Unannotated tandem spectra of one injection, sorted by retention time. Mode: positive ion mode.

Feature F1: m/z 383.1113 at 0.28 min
203.0491	100
176.0623	29
140.0654	22
191.0725	21
194.0174	20
204.0510	17
110.0710	13
195.1118	11
254.1601	11
162.0477	11
251.1449	11
209.1214	10
235.1134	10
174.0093	10
136.0441	8
246.1037	8
184.0574	7
226.0798	7
310.1092	7
156.0701	7
213.0207	7
216.0501	7

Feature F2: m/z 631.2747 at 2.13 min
263.1049	100
209.0892	36
631.2731	36
166.0525	21
181.0937	20
244.1274	17
240.1300	16
374.1360	14
351.1640	13
188.0669	13
182.1090	12
568.2695	12
109.9801	11
381.1471	11
501.2265	11
258.1473	11
357.0962	11
184.8854	11
352.1099	11
231.0933	10
301.1148	10
129.1092	10

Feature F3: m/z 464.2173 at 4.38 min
407.6754	100
408.1770	59
464.2154	51
136.0733	34
354.1756	30
414.6917	28
408.6814	25
194.0441	25
376.2014	25
343.2103	24
318.1379	24
410.6816	24
239.1373	22
376.6736	22
215.1372	21
229.1520	21
344.1844	21
255.1504	20
289.1064	20
308.1546	19
458.7130	19
369.1648	19

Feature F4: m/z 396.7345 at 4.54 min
199.1404	100
229.1562	90
171.1482	88
116.0725	83
217.1320	73
334.1891	71
86.0950	61
209.0750	61
320.9954	58
220.1130	56
143.0820	52
259.1514	52
382.1720	48
161.0908	48
166.0638	48
374.6974	48
249.1173	46
254.9729	46
264.1645	45
261.1361	45
343.2365	45
346.6628	42

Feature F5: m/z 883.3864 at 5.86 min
453.1871	100
454.1920	27
455.1882	13
632.1340	7
638.3619	7
177.0474	7
435.2334	7
324.1403	7
353.2481	6
693.4348	6
297.1468	6
278.0544	6
379.4525	6
363.2073	6
645.7969	6
844.1429	6
847.1033	6
203.0507	6
424.2061	6
715.0478	6
284.2006	6
769.1002	6

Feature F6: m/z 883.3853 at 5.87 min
453.1880	100
454.1861	17
764.2244	12
297.0992	11
207.1162	11
631.1655	11
853.1376	11
717.8050	11
228.1341	10
246.0748	10
480.2007	10
258.1569	10
612.0938	10
671.2989	10
694.0063	10
288.8513	9
120.0795	9
357.2126	9
470.9495	9
496.4675	9
692.5408	9
715.3411	9

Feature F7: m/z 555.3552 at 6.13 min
286.1790	100
270.1837	62
287.1812	23
271.1838	17
96.0789	7
437.2008	7
206.0898	6
285.1829	6
324.9921	6
97.0302	6
170.0265	6
272.1861	6
311.9938	6
343.1394	6
140.0657	5
287.1097	5
174.0522	5
159.0655	5
269.9820	5
218.1034	5
135.0023	5
299.0718	5

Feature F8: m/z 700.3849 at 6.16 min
286.1801	100
287.1832	26
437.1919	11
288.1825	5
284.2037	4

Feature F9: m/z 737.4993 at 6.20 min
737.4990	100
437.1962	47
175.1282	18
334.2712	17
409.2556	16
117.0165	14
291.1864	14
117.0873	13
219.1321	13
224.1009	13
438.2078	13
326.1478	13
129.1043	13
479.0325	12
261.1576	12
398.9059	12
565.5035	11
579.7172	11
211.1432	11
217.0712	11
735.4194	11
218.1328	11

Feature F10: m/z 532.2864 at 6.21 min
437.1914	100
438.1945	43
439.2007	19
119.0841	10
289.1445	6
146.0116	6
292.9496	5
99.0477	5
119.9180	5
161.0170	5
277.1563	5
105.0702	5
288.9958	5
204.1594	5
120.0803	5
135.0815	5
474.7217	5
304.1156	4
257.0012	4
173.0153	4
224.1098	4
282.0126	4

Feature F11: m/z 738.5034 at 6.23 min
738.5028	100
437.1889	43
467.4694	19
169.0147	19
205.0498	19
426.9618	18
446.8937	18
463.4593	17
720.5280	17
438.1851	17
218.1272	16
736.5498	16
282.0564	15
440.2117	15
510.1401	15
536.0771	15
580.0004	15
438.9738	15
613.0817	15
603.8043	14
605.3244	14
644.0228	14

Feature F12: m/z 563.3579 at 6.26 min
294.1811	100
292.1664	82
293.1680	27
295.1834	17
310.1739	10

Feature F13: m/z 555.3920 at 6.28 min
284.1988	100
272.1987	33
270.1819	27
285.2033	23
273.2047	8
288.1944	7
271.1910	6

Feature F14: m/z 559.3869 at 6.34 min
272.1997	100
288.1943	83
273.2037	20
270.1823	18
289.1970	14
292.1677	11
290.1979	6
274.2038	6

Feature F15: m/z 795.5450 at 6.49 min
795.5469	100
363.2458	15
388.8548	15
645.6364	15
792.3378	15
371.1540	14
520.9016	14
117.0900	13
355.9815	13
424.1658	13
776.9999	13
260.1700	13
583.2809	13
525.0203	13
383.1914	12
700.5262	12
438.2545	12
707.9859	12
229.1231	11
338.2312	11
549.7657	11
781.9229	11

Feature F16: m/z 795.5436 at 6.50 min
795.5432	100
117.0914	15
555.8000	14
625.3165	14
208.8739	14
451.1686	14
164.9871	13
230.1113	13
768.6390	13
476.1801	12
366.1921	12
609.5985	12
247.1084	12
707.0292	12
135.0837	12
99.0818	11
175.0432	11
627.0576	11
468.7825	11
442.1629	11
173.0134	11
517.1248	11

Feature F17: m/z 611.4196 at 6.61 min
298.2151	100
314.2112	99
315.2161	22
296.2014	21
299.2203	19
318.1838	14
300.2187	11
320.1984	8
82.0766	7
428.4797	7
202.0241	7
174.0545	6
299.2631	6
188.0670	6
195.1136	6
272.8519	6
291.0653	6
310.1577	6
160.0680	5
202.0806	5
172.8643	5
184.0862	5

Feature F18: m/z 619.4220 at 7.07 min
322.2119	100
320.1973	63
321.2012	15
323.2160	15
338.2049	9
300.2300	9
301.2392	8
317.2357	6
324.2300	5
322.2895	5

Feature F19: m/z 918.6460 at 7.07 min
322.2139	100
320.1969	65
323.2143	28
321.2025	14
622.4377	9
621.4333	8
300.2301	7
324.2197	6
322.2557	5
619.4169	4

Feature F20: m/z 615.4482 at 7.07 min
316.2256	100
320.1964	65
300.2307	44
298.2174	40
301.2309	22
317.2255	21
322.2123	20
299.2213	16
321.2332	13
316.2826	13
319.2238	13
298.2686	11
321.2622	11
421.1085	10
364.0947	10
314.2183	10
451.1656	10
299.2651	9
247.2205	9
341.2685	9
409.9084	9
267.1191	9

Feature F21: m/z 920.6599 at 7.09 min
322.2121	100
320.1991	32
323.2126	27
619.4318	14
321.2036	10
340.2196	8
622.4313	6
621.4323	6
271.2480	6
243.1425	5
338.2109	5
620.4153	5
313.3160	5
431.1826	5
322.1716	4
565.5328	4
301.2317	4
341.3085	4
645.0796	4

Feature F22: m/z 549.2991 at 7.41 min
379.1689	100
233.1116	28
380.1709	26
549.2986	15
140.0686	9
176.9287	9
475.2086	8
518.3050	8
381.1744	8
301.1529	8
454.2961	7
216.0042	7
241.0243	7
147.0806	7
145.0433	6
271.1503	6
239.8098	6
250.1833	6
149.0375	6
177.0027	6
233.0395	6
382.1764	6

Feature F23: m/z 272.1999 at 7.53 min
159.0674	100
172.0766	61
272.1966	53
185.0811	46
175.0629	38
160.0748	33
184.0751	33
173.0799	24
188.0681	22
146.0595	21
168.0828	19
270.1805	19
169.1155	18
147.0681	18
186.0859	18
186.0590	16
134.9563	15
213.1123	15
96.8953	14
46.9202	13
53.9450	13
149.9657	13

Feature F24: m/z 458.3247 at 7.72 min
270.1833	100
271.1824	29
271.2141	22
149.0154	17
255.9161	15
270.0152	15
175.0376	14
85.0768	13
261.0104	13
290.8072	13
456.3995	13
142.9819	13
242.9412	12
298.1808	12
172.0730	12
455.3214	12
241.8641	12
158.0570	12
343.1291	12
425.4518	12
159.0659	11
129.1000	10

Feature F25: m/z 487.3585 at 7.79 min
487.3588	100
322.9563	16
437.1759	14
341.0548	14
192.0374	13
330.9757	13
108.0681	13
228.9629	12
310.0342	12
164.9175	12
264.9073	12
110.8718	12
271.9881	11
235.7353	11
472.8440	11
224.0176	11
245.0963	11
395.2024	11
262.2125	11
429.3142	11
273.2123	10
153.0636	10

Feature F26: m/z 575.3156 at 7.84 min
379.1683	100
233.1105	23
380.1706	16
104.9919	13
135.0002	11
498.7329	8
219.8689	8
433.1044	7
173.0470	7
246.1120	6
295.7572	6
318.2299	6
428.2076	6
87.1001	6
296.1334	6
299.2262	6
231.0134	6
353.2183	6
181.1657	6
245.1119	5
216.1179	5
437.1766	5

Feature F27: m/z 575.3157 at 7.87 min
379.1682	100
233.1102	22
380.1729	17
575.3120	17
149.0180	14
104.9909	13
371.1729	11
183.0249	9
136.0672	9
353.0281	8
241.1291	8
223.0938	8
308.0919	8
375.4517	8
116.9910	7
383.1756	7
172.2009	7
215.1022	7
285.8387	7
381.8498	7
182.0392	7
379.2825	7

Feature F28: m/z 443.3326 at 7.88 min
443.3343	100
341.3132	13
283.2618	11
306.1762	10
103.0950	10
215.0734	10
140.9052	10
359.1394	10
440.4466	9
184.0729	9
286.7978	9
98.9710	8
416.2769	8
80.9549	8
122.0328	8
307.0464	8
340.3260	8
399.2532	8
414.2352	7
441.3399	7
270.1139	7
330.0049	7

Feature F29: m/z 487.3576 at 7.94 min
487.3557	100
433.8450	16
207.0987	15
269.8877	15
232.1507	15
363.1390	14
427.3562	14
202.9572	14
230.1378	13
233.1331	13
401.2724	13
296.3077	12
229.2370	12
261.1612	12
331.0014	12
175.0327	12
233.9929	12
270.9305	12
226.1533	11
262.9376	11
149.1343	11
237.1569	11

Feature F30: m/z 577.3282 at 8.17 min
379.1676	100
407.1992	30
380.1702	21
577.3281	19
104.9936	16
408.2038	13
233.1108	8
321.2363	7
261.1407	6
308.7786	6
379.0993	6
136.0784	6
408.2506	6
489.2588	5
149.0952	5
335.7884	5
381.1624	5
149.0199	5
353.2585	5
262.0837	5
382.6799	5
525.3052	5

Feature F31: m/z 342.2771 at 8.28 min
342.2791	100
159.0667	16
294.9510	11
173.0818	11
120.0772	10
185.0772	10
186.1009	10
160.0713	9
177.1612	9
340.3851	9
158.0599	9
256.1675	9
172.0763	9
177.0475	8
209.0977	8
95.0472	8
214.0829	8
280.2600	7
187.1002	7
326.2592	7
97.1009	6
171.0550	6

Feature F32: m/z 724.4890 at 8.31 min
685.4347	100
686.4336	43
181.1588	10
685.5261	10
687.4315	10
199.1673	8
151.0096	8
140.1155	8
163.1443	8
663.4509	7
607.3990	7
437.3141	7
117.0512	6
287.1442	6
200.1662	6
686.3134	6
171.0706	6
217.1978	6
659.3870	6
684.9377	6
247.2049	6
335.1377	6

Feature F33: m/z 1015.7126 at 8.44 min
685.4346	100
686.4374	65
687.4362	12
353.2642	9
685.5308	7
519.2529	5
686.5178	5
688.4395	4
683.0055	4
727.4722	4

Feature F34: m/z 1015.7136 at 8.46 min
685.4357	100
686.4375	48
687.4446	13
519.2606	6
353.2539	6
683.8107	5
803.5774	4
466.3575	4
472.2790	4
686.0635	4
685.5516	4

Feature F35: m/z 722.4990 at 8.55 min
685.4344	100
607.3869	23
686.4348	21
551.3281	14
608.3876	13
577.5399	13
333.0627	12
280.8893	12
560.5990	11
577.5809	10
162.0558	10
664.4670	10
348.8160	10
495.2895	10
550.2917	10
523.1491	9
176.0807	9
577.3611	9
382.2303	9
685.5238	9
706.7530	9
360.8057	9

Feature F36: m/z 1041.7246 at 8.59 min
685.4325	100
686.4391	29
687.4459	21
379.2765	18
378.2877	9
867.6323	9
440.9420	8
704.4503	8
193.0472	8
316.2611	8
366.2330	8
243.0403	8
465.3426	8
378.3689	7
598.2485	7
945.2719	7
383.1324	7
552.2565	7
652.8177	7
876.6381	6
522.8578	6
672.3439	6

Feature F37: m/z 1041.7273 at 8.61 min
685.4349	100
686.4322	43
685.4969	22
377.3142	16
378.2295	15
378.3018	15
716.4301	15
380.1767	14
511.2945	13
530.8152	12
383.2839	12
687.4457	12
381.3740	11
565.0126	11
659.8863	11
827.9503	11
375.2694	11
379.3477	11
505.7805	11
1006.2310	10
683.9707	10
700.3878	10

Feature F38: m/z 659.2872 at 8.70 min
495.2630	100
659.2869	94
551.3253	56
607.3922	48
110.0698	17
439.1984	16
400.0794	14
227.1324	13
447.6765	12
454.3554	12
410.1744	12
607.6167	12
322.6715	11
267.7565	11
398.2484	11
552.3743	11
181.0296	11
491.3339	11
519.2966	11
162.0484	10
232.2541	10
347.1736	10

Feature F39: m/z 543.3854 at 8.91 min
543.3845	100
132.9915	17
203.1303	15
101.0603	15
167.0669	14
484.8339	14
184.8908	13
349.2695	13
213.0082	11
410.0938	11
471.1696	11
541.5429	11
215.1752	11
234.1880	11
291.2281	11
284.2915	11
274.2778	10
373.1634	10
300.8045	10
243.0500	10
463.1220	10
541.5092	9

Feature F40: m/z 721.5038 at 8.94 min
685.4347	100
577.5161	39
578.5257	27
495.2602	24
551.3248	23
607.3828	18
288.1901	17
496.2720	16
608.3818	14
663.4529	13
340.3251	13
162.9731	12
563.2377	12
580.5273	12
509.2337	12
474.2981	11
145.0694	11
390.9817	10
475.3032	10
415.2421	10
497.2999	10
107.9650	10

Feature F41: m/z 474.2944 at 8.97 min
474.2956	100
237.1114	11
472.3712	9
137.1011	9
471.3370	9
471.3615	8
360.2889	8
407.2927	7
118.0859	7
117.9952	7
327.2332	7
361.1988	7
252.9800	7
466.2889	6
141.1647	6
396.9957	6
251.0503	6
142.1157	6
357.9833	6
142.0567	6
435.2713	6
366.0016	6

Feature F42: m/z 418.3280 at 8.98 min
418.3295	100
154.0860	22
155.0870	15
268.0751	13
271.1205	12
186.1226	11
140.0656	11
321.3192	10
347.2918	10
378.3769	10
399.3239	10
263.2764	10
182.1598	9
280.2633	9
368.2257	9
416.2313	9
184.8892	9
203.0678	9
286.2588	8
148.9209	8
289.2195	8
301.2146	8

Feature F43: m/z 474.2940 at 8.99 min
474.2956	100
471.3598	14
320.3364	11
251.1965	10
284.2611	10
178.1177	9
206.1188	9
472.5087	9
304.7129	9
359.1424	9
449.1368	9
163.1001	9
233.0878	9
236.1571	9
313.2986	9
264.0705	9
166.0866	8
233.1849	8
407.2201	8
180.1051	8
153.0538	8
306.0434	8

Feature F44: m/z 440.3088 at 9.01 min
440.3096	100
391.9333	16
242.2814	15
326.1833	14
207.0987	12
123.1175	12
414.2135	12
207.1673	12
211.1405	11
438.4865	11
325.1818	10
164.9840	10
203.0647	10
229.1526	10
310.3040	10
161.0954	10
347.1543	10
438.5323	10
261.1932	9
437.6668	9
432.2605	9
269.1141	9

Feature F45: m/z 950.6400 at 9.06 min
288.1956	100
286.1786	92
289.1981	19
290.2027	11
287.1893	9
305.8700	7
479.3695	7
285.1183	6
188.0671	6
291.1942	6
286.2266	5
290.1674	5
293.1380	5
686.4329	5
327.2515	5
250.1513	5
292.2809	5
541.5467	5
741.0473	5
780.9841	5
188.1488	5
221.1416	5

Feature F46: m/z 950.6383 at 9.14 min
288.1949	100
286.1794	74
289.1954	36
287.1838	19
201.8686	7
110.0197	6
309.0207	6
142.8442	5
587.9518	5
685.4470	5
242.9197	5
591.0457	5
477.3863	5
796.8911	5
283.1730	5
667.0870	5
750.5198	5
165.1172	5
607.3791	5
948.5703	5
258.2815	5
290.2021	5

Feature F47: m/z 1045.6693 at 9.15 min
383.2210	100
685.4350	98
383.2810	54
686.4303	53
384.2352	39
385.2163	17
515.1144	15
684.0707	15
385.1818	15
216.9195	15
382.2926	14
499.8039	14
381.3178	14
441.1973	14
382.3036	14
427.1432	13
378.3483	13
574.9709	13
225.1384	13
381.3246	13
910.7018	13
284.8045	12

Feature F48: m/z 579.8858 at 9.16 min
368.3515	100
124.1222	44
203.1246	38
123.1159	37
340.3842	35
367.4481	34
311.2942	33
392.0403	31
317.3018	30
312.2983	29
346.2000	25
407.0279	25
300.2254	23
427.2377	23
489.9995	22
327.2214	22
332.8055	22
545.3450	22
167.0719	21
138.0688	21
184.9151	21
309.0627	21

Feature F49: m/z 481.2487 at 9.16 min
481.2507	100
426.1856	13
275.0806	13
184.8864	12
235.0530	12
424.9732	11
226.0434	11
311.1356	10
157.0817	9
230.1657	9
87.0466	9
343.1483	9
95.0281	9
479.3262	8
95.0978	8
425.2437	8
317.3518	8
428.3403	8
144.0802	7
428.2827	7
441.1938	7
155.0874	7

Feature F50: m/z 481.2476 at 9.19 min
481.2466	100
425.1877	28
275.0760	25
235.0526	15
180.8262	11
310.9352	11
109.0638	10
225.1711	10
224.1342	10
432.0793	10
253.0567	9
191.1078	9
443.2109	9
177.0502	9
243.8532	9
292.0834	9
386.1934	9
124.1167	8
293.0899	8
408.1154	8
226.9555	8
121.1055	8

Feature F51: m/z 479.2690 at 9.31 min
479.2690	100
403.2492	12
336.9787	12
123.1166	12
477.2071	12
118.0818	10
135.0052	10
279.2133	10
317.1784	10
124.1192	10
315.2941	10
345.1620	10
383.1841	10
346.8148	9
431.2871	9
477.3359	9
337.9684	9
326.9677	8
421.2154	8
140.9595	8
337.1393	8
461.4216	8

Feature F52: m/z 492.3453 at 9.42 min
492.3459	100
436.2837	34
490.3315	32
175.0613	31
176.0674	29
437.2792	24
146.0614	23
380.2168	19
434.2667	17
490.2848	17
292.1375	14
339.3172	13
320.1761	13
175.0914	13
259.1872	13
160.1180	13
391.1978	13
490.1572	12
179.1698	12
263.1278	12
117.1070	12
490.4037	12

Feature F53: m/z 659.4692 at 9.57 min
495.2650	100
659.4739	46
551.3286	38
607.3870	34
117.0900	18
439.1995	13
222.1299	12
591.2922	11
381.2907	10
312.2955	10
495.2058	9
177.1058	9
311.2844	9
552.3101	9
503.2052	8
83.0682	8
301.1321	8
656.4553	8
112.1147	8
261.1649	8
86.0920	8
482.4031	8

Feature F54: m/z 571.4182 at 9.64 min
571.4194	100
259.1195	17
378.2257	16
568.5717	15
347.1655	14
515.3436	14
232.1173	14
569.4386	14
219.0971	13
403.2299	13
84.0767	13
140.0800	13
217.1359	13
377.2289	13
528.5460	13
174.0735	12
293.2155	12
428.2113	12
131.0270	12
198.1152	12
569.2592	12
97.0656	12

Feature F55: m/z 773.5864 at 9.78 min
773.5833	100
219.1734	30
108.0851	14
197.0066	12
110.0762	12
771.4771	11
200.1215	11
309.9375	11
476.3148	11
243.1185	11
286.1787	11
260.1687	10
511.3682	10
375.3483	10
686.0074	10
261.1395	10
477.3262	9
389.2491	9
425.4241	9
220.1779	9
459.2591	9
664.4670	9

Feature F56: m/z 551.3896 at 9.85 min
551.3901	100
353.2242	40
410.2951	35
381.2584	34
549.3931	31
409.2897	30
382.2507	27
335.2202	22
507.3031	21
432.9010	20
389.2535	18
329.0941	17
433.3768	16
363.4000	16
494.2803	16
497.4898	16
151.0804	15
177.1080	15
275.1231	15
382.3073	15
435.3779	15
274.9236	15

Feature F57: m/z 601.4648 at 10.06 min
601.4642	100
261.1645	10
184.8972	8
178.9011	7
131.0680	7
195.1215	7
407.7014	7
184.8814	6
431.2569	6
459.3131	6
336.2664	6
224.9412	6
290.8376	6
400.2099	6
557.3838	6
563.6151	6
599.9077	6
135.0464	6
387.3186	6
471.2637	6
101.0582	6
232.1295	6

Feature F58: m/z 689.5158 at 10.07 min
689.5181	100
686.4362	52
551.5106	35
687.4423	33
685.4499	22
351.7290	21
401.7505	21
203.1413	19
313.2034	18
677.4412	17
132.1101	16
133.0601	15
227.0840	15
286.8913	15
351.2259	15
206.1158	15
433.7416	15
115.0850	15
445.2856	14
573.2458	14
647.3436	14
687.5468	14

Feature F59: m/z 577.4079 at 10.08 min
577.4096	100
535.3342	43
407.2809	37
363.2515	29
408.2786	28
575.4111	27
371.1635	26
575.3755	23
536.3425	23
165.8746	22
475.5652	22
574.4884	22
364.2590	21
573.5196	21
205.1617	21
238.1478	20
149.0184	20
299.3108	20
128.1536	19
327.3420	19
123.0409	19
260.2508	19

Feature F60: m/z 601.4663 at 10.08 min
601.4660	100
107.9716	12
452.3798	10
598.8298	9
429.0900	8
229.1116	8
283.2508	8
165.1125	8
259.1231	8
456.4565	7
435.2393	7
133.0862	7
175.0593	7
497.0881	7
598.5963	7
115.0770	7
599.1995	6
176.9132	6
311.2833	6
546.0490	6
547.3691	6
557.3768	6

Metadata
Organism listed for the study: Homo sapiens
Instrument: maXis
Preparation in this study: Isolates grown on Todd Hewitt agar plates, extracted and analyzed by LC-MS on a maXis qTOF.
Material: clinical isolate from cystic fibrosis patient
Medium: Todd Hewitt agar
Study: CF Strains Todd Hewitt Agar
Tags: Cystic fibrosis, bacterial isolates
MassIVE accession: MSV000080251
